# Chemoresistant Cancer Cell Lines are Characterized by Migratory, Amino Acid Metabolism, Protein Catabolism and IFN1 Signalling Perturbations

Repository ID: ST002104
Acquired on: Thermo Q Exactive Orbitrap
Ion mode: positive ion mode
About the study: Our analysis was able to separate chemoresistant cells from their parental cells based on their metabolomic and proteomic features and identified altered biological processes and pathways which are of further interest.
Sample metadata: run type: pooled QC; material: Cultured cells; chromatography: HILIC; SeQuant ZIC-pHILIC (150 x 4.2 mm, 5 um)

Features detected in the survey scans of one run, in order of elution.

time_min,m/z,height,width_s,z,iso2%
15.89,130.958,2.8e6,39,-,-
15.89,636.792,1.9e6,28,-,-
15.89,1105.741,1.7e6,23,-,-
15.89,1178.733,1.7e6,25,-,-
15.89,1063.749,1.7e6,21,-,-
15.89,928.758,1.5e6,24,-,-
15.89,790.322,1.2e6,12,-,-
15.89,1180.704,1.1e6,22,-,-
15.89,314.903,1.0e6,28,-,-
15.89,1053.258,9.0e5,9,2,-
15.89,1262.712,8.4e5,14,-,-
15.89,1096.723,8.1e5,14,-,-
15.91,208.938,4.1e6,38,-,-
15.91,906.776,4.1e6,28,-,-
15.91,152.948,3.7e6,32,-,-
15.91,633.851,2.3e6,31,-,-
15.91,1116.745,1.3e6,18,-,-
15.91,1031.779,1.3e6,31,-,-
15.91,720.776,1.1e6,24,-,-
15.91,144.994,9.1e5,12,-,-
15.92,842.802,4.2e6,29,-,-
15.92,705.839,3.5e6,30,-,-
15.92,915.795,2.5e6,24,-,-
15.92,957.785,2.3e6,24,-,-
15.92,528.888,1.8e6,33,-,-
15.92,1021.757,1.7e6,28,-,-
15.92,1231.713,1.4e6,19,-,-
15.92,696.855,1.3e6,20,-,-
15.92,236.922,1.1e6,20,-,-
15.92,298.923,1.1e6,34,-,-
15.92,88.979,1.0e6,8,-,-
15.92,854.293,9.2e5,5,-,-
15.92,1095.250,9.1e5,25,-,-
15.92,381.879,8.2e5,41,-,-
15.94,822.793,5.0e6,29,-,-
15.94,552.809,5.0e6,30,-,-
15.94,358.893,4.4e6,34,-,-
15.94,530.828,2.9e6,29,-,-
15.94,698.794,2.9e6,28,-,-
15.94,990.758,2.8e6,28,1,-
15.94,1010.769,2.5e6,24,-,-
15.94,1242.706,2.0e6,24,-,-
15.94,969.778,1.6e6,26,-,-
15.94,916.295,8.5e5,15,-,-
15.94,938.278,8.2e5,19,-,-
15.95,758.820,4.3e6,30,1,-
15.95,811.802,2.6e6,23,-,-
15.95,614.810,2.6e6,29,-,-
15.95,621.856,2.3e6,30,-,-
15.95,1158.724,2.2e6,26,1,-
15.95,937.775,1.9e6,25,-,-
15.95,319.903,1.8e6,33,-,-
15.95,146.165,1.6e6,102,-,-
15.95,404.232,1.6e6,26,-,-
15.95,1147.732,1.6e6,25,-,-
15.95,1200.720,1.2e6,22,-,-
15.95,927.285,1.2e6,24,-,-
15.95,601.848,1.1e6,24,-,-
15.95,864.795,1.0e6,17,-,-
15.95,790.822,8.6e5,7,-,-
15.97,760.792,2.2e6,29,-,-
15.97,979.766,2.1e6,17,-,-
15.97,154.947,1.8e6,29,-,-
15.97,643.838,1.4e6,28,-,-
15.97,1138.739,1.1e6,28,-,-
15.97,320.905,1.1e6,32,-,-
15.97,579.866,9.9e5,30,-,-
15.97,144.994,9.7e5,4,-,-
15.97,1064.252,8.9e5,21,-,-
15.97,1251.718,8.3e5,13,-,-
15.98,527.888,3.6e6,32,-,-
15.98,853.793,2.5e6,29,-,-
15.98,801.814,2.3e6,28,1,-
15.98,895.785,2.2e6,23,-,-
15.98,169.949,1.6e6,44,-,-
15.98,1221.726,1.6e6,25,-,-
15.98,759.321,1.5e6,18,2,-
15.98,874.304,1.3e6,15,-,-
15.98,655.833,1.2e6,22,-,-
15.98,728.321,1.1e6,5,-,-
15.98,675.339,9.3e5,24,-,-
16.00,873.803,2.7e6,28,-,-
16.00,748.331,1.2e6,24,-,-
16.00,1012.739,1.1e6,24,-,-
16.00,832.314,9.2e5,29,-,-
16.00,559.856,8.3e5,35,-,-
16.01,1083.756,1.6e6,14,-,-
16.01,801.313,1.3e6,19,-,-
16.01,1041.766,1.3e6,23,-,-
16.01,843.303,1.2e6,19,-,-
16.01,1125.748,1.1e6,21,-,-
16.01,804.756,9.1e5,35,-,-
16.01,404.734,8.1e5,22,-,-
16.03,926.785,3.5e6,27,-,-
16.03,611.869,2.1e6,32,-,-
16.03,128.967,1.9e6,28,-,-
16.03,465.887,1.4e6,36,-,-
16.03,717.331,9.0e5,24,-,-
16.03,1167.739,8.1e5,23,-,-
16.04,747.830,3.8e6,30,-,-
16.04,789.820,3.6e6,24,-,-
16.04,999.776,2.1e6,21,-,-
16.04,403.886,1.2e6,30,-,-
16.04,634.852,1.1e6,34,-,-
16.04,791.792,8.3e5,17,-,-
16.06,676.811,4.9e6,32,-,-
16.06,674.838,3.5e6,25,-,-
16.06,663.847,3.4e6,18,-,-
16.06,685.828,2.1e6,24,-,-
16.06,706.340,8.9e5,32,2,-
16.06,413.861,8.7e5,21,-,-
16.06,969.277,8.2e5,28,-,-
16.07,831.812,3.2e6,28,-,-
16.07,769.810,2.4e6,25,-,-
16.07,863.815,1.5e6,33,-,-
16.09,128.969,2.0e6,9,-,-
16.10,590.856,1.6e6,11,-,-
16.10,146.027,1.0e6,23,-,-
16.12,727.820,2.3e6,29,-,-
16.12,128.946,2.3e6,5,-,-
16.12,1011.268,1.0e6,24,-,-
16.12,664.350,9.0e5,17,-,-
16.12,349.956,8.9e5,56,-,-
16.13,128.940,1.4e6,11,-,-
16.13,780.833,8.1e5,16,-,-
16.15,347.958,1.1e6,43,-,-
16.16,128.994,8.6e5,10,-,-
16.18,192.033,4.3e6,36,-,-
16.18,563.893,1.3e6,25,-,-
16.19,702.496,2.8e6,83,-,-
16.21,920.769,1.5e6,15,-,-
16.21,145.000,1.1e6,14,-,-
16.21,703.816,8.7e5,12,-,-
16.22,562.859,3.6e6,14,-,-
16.22,248.912,2.7e6,15,-,-
16.22,522.842,2.2e6,16,-,-
16.22,310.887,1.5e6,15,-,-
16.22,1088.734,1.3e6,15,-,-
16.22,1172.714,9.3e5,13,-,-
16.22,796.768,8.6e5,9,-,-
16.22,829.789,8.2e5,9,-,-
16.22,363.244,8.0e5,22,-,-
16.22,1194.698,8.0e5,5,-,-
16.24,668.824,3.8e6,16,-,-
16.24,204.922,3.0e6,17,-,-
16.24,836.787,2.9e6,14,-,-
16.24,438.859,2.4e6,15,-,-
16.24,858.769,2.2e6,15,-,-
16.24,774.786,1.6e6,16,-,-
16.24,942.752,1.4e6,15,-,-
16.24,860.788,1.3e6,11,-,-
16.24,544.825,1.3e6,12,-,-
16.24,482.823,1.2e6,17,-,-
16.24,734.819,1.2e6,15,-,-
16.24,1026.732,1.1e6,12,-,-
16.24,692.824,1.1e6,13,-,-
16.24,628.805,1.1e6,8,-,-
16.24,306.871,9.5e5,13,-,-
16.24,650.835,9.3e5,12,-,-
16.24,1110.715,8.3e5,13,-,-
16.25,584.842,4.5e6,16,-,-
16.25,752.805,3.2e6,13,-,-
16.25,332.894,2.9e6,15,-,-
16.25,394.895,1.9e6,13,-,-
16.25,164.074,1.8e6,19,-,-
16.25,1004.752,1.4e6,14,-,-
16.25,706.081,1.0e6,5,-,-
16.25,902.783,9.5e5,8,-,-
16.25,787.799,9.0e5,21,-,-
16.25,416.851,8.0e5,9,-,-
16.27,416.877,3.7e6,15,-,-
16.27,332.869,3.1e6,16,-,-
16.27,690.805,3.0e6,15,-,-
16.27,310.913,2.5e6,16,-,-
16.27,460.841,2.1e6,15,-,-
16.27,606.824,2.1e6,15,-,-
16.27,398.840,1.9e6,14,-,-
16.27,262.907,1.3e6,8,-,-
16.27,376.859,1.1e6,20,-,-
16.28,500.860,3.4e6,16,-,-
16.28,352.253,2.5e6,54,-,-
16.28,776.807,1.0e6,13,-,-
16.28,818.801,8.3e5,14,-,-
16.28,284.889,8.1e5,7,-,-
16.30,270.894,3.4e6,18,-,-
16.30,478.878,1.8e6,17,-,-
16.31,354.876,2.6e6,15,-,-
16.31,170.087,8.3e5,14,-,-
16.34,128.970,2.0e6,14,-,-
16.34,212.975,1.4e6,8,-,-
16.34,128.940,1.4e6,14,-,-
16.34,190.993,1.3e6,12,-,-
16.34,147.001,8.0e5,13,-,-
16.41,144.962,1.5e6,31,-,-
16.41,331.254,8.1e5,5,-,-
16.50,145.005,1.4e6,5,-,-
16.50,128.973,1.1e6,3,-,-
16.50,137.082,9.6e5,22,-,-
16.50,217.999,9.2e5,22,-,-
16.50,137.092,8.9e5,8,-,-
16.54,464.335,1.1e6,36,-,-
16.60,240.967,2.9e6,11,-,-
16.62,200.975,4.4e6,11,-,-
16.63,178.993,5.4e6,11,-,-
16.63,306.939,2.4e6,10,-,-
16.65,395.215,1.8e6,65,-,-
16.66,170.092,3.0e6,84,-,-
16.66,611.026,2.7e6,15,1,-
16.66,706.081,9.4e5,14,-,-
16.68,110.071,3.4e6,87,-,-
16.68,291.130,9.7e5,13,-,-
16.69,633.007,1.9e6,14,-,-
16.69,405.009,1.0e6,11,-,-
16.71,589.044,4.2e6,14,-,-
16.73,584.089,3.5e6,16,1,-
16.74,232.140,9.7e5,17,-,-
16.74,146.968,9.2e5,68,-,-
16.76,144.960,1.4e6,5,-,-
16.76,137.050,1.0e6,5,-,-
16.76,330.073,9.4e5,55,-,-
16.76,157.074,8.1e5,54,-,-
16.77,137.090,1.2e6,15,-,-
16.77,100.112,1.0e6,7,-,-
16.80,146.993,8.7e5,45,-,-
16.82,618.073,1.9e6,9,-,-
16.82,144.998,1.2e6,12,-,-
16.83,196.884,9.7e5,75,-,-
16.85,218.125,1.3e6,15,-,-
16.85,100.112,8.6e5,6,-,-
16.89,137.051,1.2e6,6,-,-
16.89,267.038,1.1e6,13,-,-
16.91,245.057,3.0e6,15,-,-
16.91,100.112,8.7e5,6,-,-
16.91,289.021,8.2e5,9,-,-
16.91,706.368,8.0e5,7,-,-
16.92,145.003,2.0e6,11,-,-
16.92,137.054,1.5e6,26,-,-
16.92,144.967,1.5e6,8,-,-
16.92,284.988,9.1e5,12,-,-
16.92,137.031,8.1e5,15,-,-
16.94,175.119,1.3e6,60,-,-
17.00,719.763,1.7e6,25,-,-
17.00,191.067,1.2e6,11,-,-
17.00,131.118,8.2e5,42,-,-
17.01,841.866,1.5e6,8,-,-
17.01,277.103,1.4e6,11,-,-
17.01,116.071,8.3e5,18,-,-
17.04,1054.340,1.1e6,16,-,-
17.04,295.150,8.7e5,18,-,-
17.06,235.081,1.9e6,27,-,-
17.06,112.087,1.6e6,260,-,-
17.06,144.963,1.4e6,18,-,-
17.06,276.196,9.4e5,101,-,-
17.08,236.073,1.2e6,23,-,-
17.08,706.367,1.1e6,18,-,-
17.08,720.264,1.0e6,20,-,-
17.09,705.939,9.1e5,12,-,-
17.09,618.324,8.5e5,10,-,-
17.09,149.023,8.3e5,32,-,-
17.11,274.910,1.3e6,4,-,-
17.14,178.059,2.8e6,18,-,-
17.14,617.948,2.1e6,9,-,-
17.14,902.328,1.4e6,36,1,-
17.14,100.112,1.0e6,14,-,-
17.15,349.062,1.9e6,11,-,-
17.15,287.087,1.2e6,10,-,-
17.17,442.147,3.1e6,15,1,-
17.17,538.168,2.9e6,11,1,-
17.17,508.003,2.6e6,46,-,-
17.17,618.072,2.1e6,5,-,-
17.17,617.822,1.5e6,12,-,-
17.17,631.170,1.2e6,8,-,-
17.17,263.087,1.0e6,13,-,-
17.17,322.125,9.3e5,9,-,-
17.17,88.040,8.9e5,6,-,-
17.17,841.950,8.9e5,9,-,-
17.18,130.050,2.7e6,27,-,-
17.18,350.156,2.5e6,11,1,-
17.18,206.055,2.5e6,16,-,-
17.18,120.066,1.6e6,61,-,-
17.18,706.082,1.2e6,16,-,-
17.18,697.540,9.9e5,32,-,-
17.18,258.110,9.0e5,14,-,-
17.20,383.116,2.5e6,10,-,-
17.20,902.828,1.3e6,24,-,-
17.21,214.100,8.2e5,40,-,-
17.21,777.338,8.1e5,12,-,-
17.23,777.108,8.2e5,7,-,-
17.24,706.225,1.1e6,15,-,-
17.24,676.072,1.1e6,15,-,-
17.26,244.079,5.3e6,15,-,-
17.27,615.157,2.7e6,14,-,-
17.27,635.141,2.6e6,14,-,-
17.27,198.097,2.2e6,13,-,-
17.27,137.028,8.6e5,37,-,-
17.29,343.054,3.4e6,14,-,-
17.29,675.072,2.8e6,16,-,-
17.29,372.011,1.8e6,216,-,-
17.29,104.071,1.1e6,37,-,-
17.32,677.068,1.9e6,13,1,63
17.32,674.072,8.6e5,19,-,-
17.33,614.162,5.5e6,15,-,-
17.33,746.098,1.0e6,17,-,-
17.33,288.253,9.0e5,54,-,-
17.35,375.115,1.3e6,13,-,-
17.35,636.143,8.5e5,13,-,-
17.35,137.113,8.4e5,41,-,-
17.37,177.051,2.4e6,10,-,-
17.37,134.045,1.0e6,15,-,-
17.40,651.114,9.8e5,12,-,-
17.44,413.778,2.7e6,203,-,-
17.44,618.323,1.4e6,7,-,-
17.46,471.375,2.5e6,256,-,-
17.46,137.057,1.8e6,15,-,-
17.46,145.004,1.4e6,5,-,-
17.46,222.029,1.0e6,16,-,-
17.47,251.054,1.7e6,45,-,-
17.47,194.033,1.5e6,16,-,-
17.47,100.112,1.0e6,13,-,-
17.49,337.172,4.9e6,23,-,-
17.49,94.930,1.2e6,6,-,-
17.49,618.198,1.2e6,21,-,-
17.49,323.850,1.1e6,44,-,-
17.49,137.113,9.9e5,13,-,-
17.50,706.082,9.9e5,12,-,-
17.53,252.048,2.2e6,35,-,-
17.55,137.053,2.5e6,16,-,-
17.55,144.964,1.6e6,8,-,-
17.55,338.175,8.0e5,24,-,-
17.56,137.050,1.7e6,9,-,-
17.56,144.959,1.2e6,12,-,-
17.56,137.028,1.1e6,87,-,-
17.58,144.928,3.5e6,19,-,-
17.61,94.930,3.6e6,7,-,-
17.61,100.112,1.2e6,11,-,-
17.62,232.058,1.1e6,28,-,-
17.65,195.106,1.4e6,59,-,-
17.65,145.028,8.0e5,20,-,-
17.67,145.002,1.3e6,13,-,-
17.67,146.993,9.2e5,56,-,-
17.70,137.089,2.1e6,6,-,-
17.75,176.092,5.5e6,55,1,-
17.75,617.823,8.9e5,9,-,-
17.75,706.225,8.3e5,5,-,-
17.76,411.780,1.7e6,141,-,-
17.78,137.112,1.1e6,74,-,-
17.81,137.080,3.1e6,116,-,-
17.81,146.990,9.0e5,48,-,-
17.82,100.112,1.1e6,16,-,-
17.87,137.052,1.4e6,7,-,-
17.87,137.089,1.4e6,6,-,-
17.88,370.013,3.4e6,247,1,-
17.88,174.896,1.1e6,66,-,-
17.88,139.077,1.0e6,23,-,-
17.88,841.867,9.1e5,22,-,-
17.93,96.928,2.4e6,16,-,-
17.97,216.868,1.7e6,63,-,-
18.00,138.068,3.2e6,129,-,-
18.00,137.057,1.5e6,17,-,-
18.00,249.071,8.0e5,9,-,-
18.02,137.091,2.4e6,12,-,-
18.02,145.005,1.7e6,5,-,-
18.04,137.082,3.0e6,122,-,-
18.05,137.085,2.3e6,49,-,-
18.05,144.998,1.5e6,30,-,-
18.07,298.813,1.4e6,47,-,-
18.07,744.678,1.1e6,5,-,-
18.07,618.323,8.0e5,5,-,-
18.08,212.852,9.8e5,64,-,-
18.10,160.181,8.7e5,9,-,-
18.11,96.928,3.4e6,11,-,-
18.11,375.223,1.6e6,15,-,-
18.13,188.116,2.1e6,14,-,-
18.13,744.770,8.1e5,7,-,-
18.16,144.963,1.9e6,4,-,-
18.20,438.788,3.0e6,43,-,-
18.20,411.189,1.7e6,58,-,-
18.20,840.607,9.0e5,17,-,-
18.22,232.842,4.1e6,46,-,-
18.22,340.830,1.3e6,42,-,-
18.22,640.699,1.3e6,35,-,-
18.22,440.787,1.1e6,36,-,-
18.23,314.787,4.0e6,43,-,-
18.23,137.057,1.6e6,6,-,-
18.23,145.002,1.5e6,6,-,-
18.23,144.967,1.0e6,27,-,-
18.25,137.089,2.0e6,5,-,-
18.25,162.900,1.0e6,69,-,-
18.25,414.743,8.3e5,38,-,-
18.26,96.928,3.5e6,23,-,-
18.26,259.025,2.5e6,71,-,-
18.26,265.131,2.5e6,57,-,-
18.26,476.744,2.2e6,38,-,-
18.26,433.933,1.0e6,89,-,-
18.26,139.077,8.9e5,26,-,-
18.26,540.743,8.8e5,23,-,-
18.28,234.840,1.3e6,38,-,-
18.28,137.115,1.1e6,20,-,-
18.28,180.872,1.0e6,42,-,-
18.29,376.788,4.1e6,45,-,-
